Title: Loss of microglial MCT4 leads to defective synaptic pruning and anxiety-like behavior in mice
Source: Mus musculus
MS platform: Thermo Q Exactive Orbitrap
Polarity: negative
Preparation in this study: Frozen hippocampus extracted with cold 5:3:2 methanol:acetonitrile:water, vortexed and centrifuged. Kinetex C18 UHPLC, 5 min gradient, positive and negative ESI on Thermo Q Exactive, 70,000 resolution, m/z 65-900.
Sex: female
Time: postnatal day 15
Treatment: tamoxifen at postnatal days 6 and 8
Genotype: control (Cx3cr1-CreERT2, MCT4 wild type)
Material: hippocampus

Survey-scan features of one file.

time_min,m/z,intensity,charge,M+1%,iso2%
0.55,454.976,1.1e5,-,-,-
0.55,266.967,1.1e5,-,-,-
0.56,96.968,3.6e7,1,0,1
0.56,194.945,7.7e6,-,-,-
0.56,78.957,6.8e6,-,-,-
0.56,347.039,3.8e6,1,11,2
0.56,176.935,3.8e6,-,-,-
0.56,191.019,2.5e6,1,6,2
0.56,362.050,2.4e6,1,10,2
0.56,292.923,1.8e6,-,-,-
0.56,445.016,1.4e6,1,11,4
0.56,421.005,1.2e6,1,11,4
0.56,390.900,3.8e5,-,-,-
0.56,173.015,3.7e5,2,13,-
0.56,460.027,3.6e5,1,18,-
0.56,158.924,3.0e5,-,-,-
0.56,542.993,2.9e5,-,-,-
0.56,314.905,2.6e5,-,-,-
0.56,216.928,2.3e5,-,-,-
0.56,180.521,1.7e5,-,-,-
0.56,412.882,1.3e5,-,-,-
0.56,233.077,1.3e5,-,-,-
0.56,208.961,1.2e5,-,-,-
0.56,267.073,1.0e5,-,-,-
0.56,244.022,3.1e6,1,7,1
0.56,273.038,3.8e5,1,10,-
0.56,266.004,1.9e5,-,-,-
0.56,196.950,1.0e5,-,-,-
0.57,146.044,9.6e7,1,6,1
0.57,132.029,2.3e7,1,4,1
0.57,128.034,1.2e7,1,5,-
0.57,102.054,1.9e6,1,8,-
0.57,230.006,7.7e5,-,-,-
0.57,88.039,6.4e5,-,-,-
0.57,445.052,5.7e5,1,15,-
0.57,406.075,3.7e5,1,9,-
0.57,147.042,3.1e5,-,-,-
0.57,245.043,2.8e5,-,-,-
0.57,129.018,2.2e5,-,-,-
0.57,239.034,1.3e5,-,-,-
0.57,494.092,1.3e5,-,-,-
0.57,288.083,1.2e5,-,-,-
0.57,475.989,1.1e5,-,-,-
0.57,333.059,1.0e5,-,-,-
0.57,321.087,9.9e4,-,-,-
0.57,89.023,5.0e7,1,3,1
0.57,134.893,5.0e6,-,-,-
0.57,308.098,2.3e6,1,14,3
0.57,124.990,2.1e6,1,2,3
0.57,136.890,1.5e6,-,-,-
0.57,237.988,1.5e6,1,3,-
0.57,135.028,1.3e6,1,5,-
0.57,132.945,9.8e5,-,-,-
0.57,135.893,4.6e5,1,6,-
0.57,287.065,3.5e5,1,16,-
0.57,119.033,3.4e5,-,-,-
0.57,280.035,2.5e5,-,-,-
0.57,132.899,2.2e5,-,-,-
0.57,335.965,1.7e5,-,-,-
0.57,427.088,1.7e5,-,-,-
0.57,211.000,1.5e5,-,-,-
0.57,204.004,1.4e5,-,-,-
0.57,329.112,1.3e5,-,-,-
0.57,98.023,1.3e5,-,-,-
0.57,219.977,1.3e5,-,-,-
0.57,279.566,1.2e5,-,-,-
0.57,502.030,1.1e5,-,-,-
0.57,142.997,1.1e5,-,-,-
0.57,488.058,1.0e5,-,-,-
0.58,89.023,4.9e7,1,3,1
0.58,306.076,1.6e7,1,10,4
0.58,140.010,7.6e6,-,-,-
0.58,175.024,6.3e6,1,6,1
0.58,404.053,1.1e6,1,11,5
0.58,168.042,9.1e5,1,4,-
0.58,242.079,6.8e5,1,8,-
0.58,281.030,2.8e5,-,-,-
0.58,272.089,2.5e5,-,-,-
0.58,218.035,2.2e5,-,-,-
0.58,187.071,2.2e5,-,-,-
0.58,447.095,2.0e5,-,-,-
0.58,241.059,1.4e5,-,-,-
0.58,220.032,1.0e5,-,-,-
0.58,160.060,1.0e5,-,-,-
0.58,346.055,2.2e7,1,10,2
0.58,444.032,2.3e6,1,10,3
0.58,87.007,2.1e6,1,3,2
0.58,103.038,1.9e6,1,4,-
0.58,487.074,6.5e5,1,17,-
0.58,493.108,4.3e5,1,18,-
0.58,134.045,2.1e5,-,-,-
0.58,542.009,1.9e5,-,-,-
0.58,152.533,1.4e5,-,-,-
0.58,479.093,1.3e5,-,-,-
0.58,791.095,1.0e5,-,-,-
0.59,693.118,8.7e5,1,23,-
0.59,653.139,6.9e5,1,22,-
0.59,166.017,3.6e5,1,9,-
0.59,529.121,1.2e5,-,-,-
0.59,228.064,1.5e5,-,-,-
0.61,247.971,1.0e5,-,-,-
0.62,96.968,6.5e6,-,-,-
0.62,217.002,4.8e5,1,7,-
0.62,174.991,2.2e5,-,-,-
0.62,202.986,1.7e5,-,-,-
0.62,168.027,1.5e5,-,-,-
0.62,235.973,1.4e5,1,18,-
0.62,132.981,1.1e5,-,-,-
0.63,189.003,1.8e6,1,6,-
0.63,662.101,1.5e6,-,-,-
0.63,117.018,1.1e6,1,4,-
0.63,379.015,7.1e5,-,-,-
0.63,83.023,6.1e5,-,-,-
0.63,161.008,5.3e5,-,-,-
0.63,221.059,4.9e5,-,-,-
0.63,71.012,4.8e5,-,-,-
0.63,288.929,2.3e5,-,-,-
0.63,141.016,1.7e5,-,-,-
0.63,99.007,1.7e5,-,-,-
0.63,234.975,1.5e5,-,-,-
0.63,286.981,1.5e5,-,-,-
0.63,74.023,1.0e6,1,3,-
0.63,214.048,1.0e6,1,5,-
0.63,314.018,8.3e5,-,-,-
0.63,431.090,2.4e5,-,-,-
0.63,117.054,1.7e5,-,-,-
0.63,103.002,1.3e5,-,-,-
0.63,277.032,1.1e5,-,-,-
0.63,181.028,1.1e5,-,-,-
0.64,179.055,9.5e6,1,6,1
0.64,239.077,4.7e6,1,8,2
0.64,104.034,3.9e6,1,3,-
0.64,225.061,8.1e5,1,8,-
0.64,271.004,6.2e5,-,-,-
0.64,221.983,4.8e5,-,-,-
0.64,161.044,4.5e5,1,4,-
0.64,131.045,2.9e5,-,-,-
0.64,597.028,2.4e5,-,-,-
0.64,471.069,2.3e5,-,-,-
0.64,215.032,2.2e5,-,-,-
0.64,124.006,1.9e8,1,0,4
0.64,145.060,2.9e7,1,6,1
0.64,249.021,9.6e6,1,4,9
0.64,125.009,4.3e6,-,-,-
0.64,499.051,2.9e6,1,10,17
0.64,102.054,2.9e6,1,5,-
0.64,127.050,2.2e6,1,4,-
0.64,624.065,1.4e6,1,15,20
0.64,125.005,1.4e6,-,-,-
0.64,749.080,1.1e6,1,23,24
0.64,270.076,7.8e5,1,6,-
0.64,874.095,6.3e5,1,35,30
0.64,125.003,6.2e5,-,-,-
0.64,374.036,3.2e5,-,-,-
0.64,106.979,2.0e5,-,-,-
0.64,146.058,2.0e5,-,-,-
0.64,87.043,1.1e5,-,-,-
0.65,118.049,1.8e6,-,-,-
0.65,304.070,4.9e5,1,10,5
0.65,381.109,2.8e5,1,13,-
0.65,316.116,2.2e5,-,-,-
0.65,325.125,2.1e5,1,18,-
0.65,343.117,2.1e5,-,-,-
0.65,410.127,1.4e5,-,-,-
0.65,218.103,2.0e6,1,10,-
0.65,505.105,7.5e5,1,10,12
0.65,630.120,4.9e5,1,14,-
0.65,181.071,3.2e5,-,-,-
0.65,131.081,1.7e5,-,-,-
0.65,174.087,1.3e5,-,-,-
0.65,119.034,1.2e5,-,-,-
0.65,285.112,1.0e5,-,-,-
0.66,88.039,2.5e7,1,3,-
0.66,511.160,7.6e5,1,15,7
0.66,310.125,5.3e5,1,9,-
0.66,364.091,3.0e5,1,16,-
0.66,181.049,2.8e5,-,-,-
0.66,151.060,1.6e5,-,-,-
0.66,166.028,1.1e5,-,-,-
0.66,189.087,1.0e5,-,-,-
0.66,130.061,1.6e7,1,4,-
0.66,261.131,8.7e5,1,8,-
0.66,386.146,7.1e5,1,12,-
0.66,255.076,4.4e5,1,7,-
0.66,779.354,3.8e5,-,-,-
0.66,392.201,3.7e5,-,-,-
0.66,112.050,2.4e5,-,-,-
0.66,517.215,2.2e5,-,-,-
0.66,648.285,1.9e5,1,28,-
0.66,773.299,1.8e5,1,25,-
0.66,131.058,1.6e5,-,-,-
0.66,523.270,1.4e5,-,-,-
0.66,276.131,1.4e5,-,-,-
0.66,407.200,1.3e5,-,-,-
0.66,904.369,1.3e5,-,-,-
0.67,114.055,7.9e5,-,-,-
0.67,157.035,4.3e5,-,-,-
0.68,88.039,1.8e7,-,-,-
0.68,154.061,1.0e6,1,6,-
0.68,83.023,5.5e5,-,-,-
